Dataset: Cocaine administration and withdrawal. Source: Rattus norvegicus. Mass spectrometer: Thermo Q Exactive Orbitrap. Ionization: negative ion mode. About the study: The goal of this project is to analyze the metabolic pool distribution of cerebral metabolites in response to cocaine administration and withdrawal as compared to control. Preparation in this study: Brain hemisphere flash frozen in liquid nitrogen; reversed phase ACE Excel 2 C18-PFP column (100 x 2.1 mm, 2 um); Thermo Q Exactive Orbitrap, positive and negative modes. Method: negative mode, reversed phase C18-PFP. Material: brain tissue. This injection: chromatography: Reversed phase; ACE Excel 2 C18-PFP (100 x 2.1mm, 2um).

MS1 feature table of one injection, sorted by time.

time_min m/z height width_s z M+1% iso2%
1.55 612.2 9.1e3 2 - - -
1.55 606.1 7.6e3 3 1 34 -
1.55 755.9 6.6e3 3 1 59 -
1.55 627.1 6.3e3 2 - - -
1.56 567.2 2.6e4 2 - - -
1.56 973.0 9.0e3 2 - - -
1.56 971.3 6.6e3 5 - - -
1.56 294.2 6.5e3 3 - - -
1.56 719.3 6.4e3 2 - - -
1.56 620.0 5.6e3 3 - - -
1.56 835.0 1.5e4 4 - - -
1.56 444.2 1.0e4 2 - - -
1.56 736.1 7.0e3 1 - - -
1.56 712.1 5.7e3 2 - - -
1.57 542.9 3.2e4 2 1 45 -
1.57 330.1 2.8e4 2 1 16 -
1.57 802.1 2.2e4 2 - - -
1.57 598.0 1.2e4 2 1 31 -
1.57 865.6 1.0e4 3 1 36 -
1.57 542.3 7.9e3 1 - - -
1.57 632.9 6.6e3 2 - - -
1.57 288.1 5.9e3 2 - - -
1.58 551.0 1.3e4 2 - - -
1.58 743.9 8.3e3 3 - - -
1.58 858.8 5.9e3 2 - - -
1.59 859.2 1.9e4 2 1 30 -
1.59 420.1 1.3e4 2 1 26 11
1.59 229.1 1.2e4 2 - - -
1.59 634.1 6.9e3 2 - - -
1.59 527.1 6.5e3 2 - - -
1.59 264.2 5.9e3 3 1 21 -
1.60 591.3 1.6e4 2 - - -
1.60 393.1 1.6e4 2 - - -
1.60 665.0 9.7e3 2 - - -
1.60 713.0 9.5e3 2 - - -
1.60 568.3 6.4e3 4 - - -
1.60 372.2 3.4e4 2 1 20 -
1.60 369.2 2.9e4 2 1 23 -
1.60 753.0 1.4e4 2 1 40 24
1.60 592.2 1.2e4 2 - - -
1.60 378.2 1.1e4 2 - - -
1.60 478.0 6.1e3 2 - - -
1.61 946.0 1.8e4 1 1 44 20
1.61 663.0 1.1e4 4 - - -
1.61 934.8 8.5e3 3 1 53 -
1.61 243.2 6.7e3 2 - - -
1.62 694.8 3.1e4 2 1 39 -
1.62 978.8 1.2e4 2 1 56 20
1.62 126.1 1.1e4 3 - - -
1.62 328.0 7.3e3 1 - - -
1.62 288.1 5.6e3 3 - - -
1.62 259.2 3.6e4 2 1 14 -
1.62 316.1 2.1e4 2 - - -
1.62 769.0 2.0e4 1 1 29 12
1.62 825.0 1.7e4 3 1 27 -
1.62 896.0 1.2e4 2 1 37 29
1.62 978.0 9.6e3 3 - - -
1.62 977.1 9.4e3 2 - - -
1.62 587.1 7.8e3 2 - - -
1.62 999.7 6.4e3 2 - - -
1.63 383.1 2.3e4 2 1 35 -
1.63 330.2 1.2e4 2 - - -
1.63 228.1 1.0e4 3 - - -
1.64 393.1 1.6e4 2 - - -
1.64 435.1 1.2e4 4 - - -
1.64 452.2 1.1e4 10 - - -
1.64 134.1 1.1e4 2 - - -
1.64 256.2 7.3e3 3 - - -
1.65 251.1 1.6e4 2 - - -
1.65 454.2 1.2e4 2 1 29 27
1.65 434.1 1.0e4 11 - - -
1.65 325.1 1.0e4 2 - - -
1.65 419.2 9.7e3 2 1 34 -
1.66 590.0 2.4e4 1 1 34 -
1.66 436.2 1.5e4 2 - - -
1.66 245.0 1.1e4 2 - - -
1.66 542.3 1.0e4 2 - - -
1.66 677.2 7.4e3 2 1 57 -
1.66 445.2 5.8e3 4 - - -
1.66 158.1 2.3e4 2 1 12 -
1.66 442.2 1.2e4 2 - - -
1.66 291.2 6.4e3 2 - - -
1.66 300.1 6.4e3 3 - - -
1.66 689.1 6.0e3 2 1 63 -
1.67 316.1 3.0e4 2 1 25 -
1.67 619.1 2.9e4 2 1 34 14
1.67 137.0 1.5e4 4 - - -
1.67 650.2 5.8e3 2 - - -
1.68 164.1 2.3e4 2 - - -
1.68 484.9 2.3e4 2 - - -
1.68 192.1 2.0e4 2 - - -
1.68 437.3 1.9e4 2 1 30 -
1.68 488.1 9.0e3 4 1 51 -
1.68 549.1 8.0e3 2 - - -
1.68 464.2 6.8e3 2 1 34 -
1.69 544.1 1.9e4 2 1 28 -
1.69 475.1 1.2e4 3 - - -
1.69 932.8 7.9e3 2 - - -
1.69 955.4 7.1e3 3 - - -
1.69 242.0 6.7e3 1 - - -
